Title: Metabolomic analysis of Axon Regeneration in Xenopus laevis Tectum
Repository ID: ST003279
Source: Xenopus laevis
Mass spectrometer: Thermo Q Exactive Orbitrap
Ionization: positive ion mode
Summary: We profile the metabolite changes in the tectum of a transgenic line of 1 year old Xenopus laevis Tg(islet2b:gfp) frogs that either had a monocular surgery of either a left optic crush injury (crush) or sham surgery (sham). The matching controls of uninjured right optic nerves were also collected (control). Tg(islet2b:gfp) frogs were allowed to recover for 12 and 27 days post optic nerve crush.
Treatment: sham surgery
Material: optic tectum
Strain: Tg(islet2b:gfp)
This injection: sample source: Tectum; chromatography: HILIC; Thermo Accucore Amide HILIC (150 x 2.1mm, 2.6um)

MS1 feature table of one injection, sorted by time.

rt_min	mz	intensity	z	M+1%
5.84	158.1538	5.8e5	-	-
5.84	250.2008	5.8e5	-	-
5.84	261.1304	5.6e5	-	-
5.84	114.1279	5.6e5	-	-
5.84	243.1830	5.4e5	-	-
5.84	216.9224	5.1e5	-	-
5.84	174.9378	4.8e5	-	-
5.84	300.3256	4.6e5	-	-
5.84	305.1565	4.5e5	-	-
5.84	82.0531	4.4e5	-	-
5.84	150.0582	4.4e5	-	-
5.84	176.0405	4.3e5	-	-
5.84	203.2228	4.1e5	-	-
5.84	278.0666	4.0e5	-	-
5.84	308.2424	4.0e5	-	-
5.84	126.1026	3.9e5	-	-
5.84	69.0454	3.9e5	-	-
5.84	88.1126	3.9e5	-	-
5.84	188.9534	3.8e5	-	-
5.84	106.0394	3.8e5	-	-
5.84	146.1174	3.7e5	-	-
5.84	222.0456	3.7e5	-	-
5.84	76.0763	3.6e5	-	-
5.84	308.9539	3.5e5	-	-
5.84	360.3616	3.5e5	1	35
5.84	230.9380	3.4e5	-	-
5.84	114.0663	3.3e5	-	-
5.84	301.2844	3.2e5	-	-
5.84	331.2084	3.1e5	-	-
5.84	329.3154	3.1e5	-	-
5.84	196.1442	3.1e5	-	-
5.84	212.1487	3.1e5	-	-
5.84	123.9714	3.0e5	-	-
5.84	233.0782	3.0e5	-	-
5.84	148.1330	2.9e5	-	-
5.84	133.0739	2.9e5	-	-
5.84	203.1751	2.9e5	-	-
5.84	265.1112	2.8e5	-	-
5.84	349.1827	2.8e5	-	-
5.84	271.1300	2.6e5	-	-
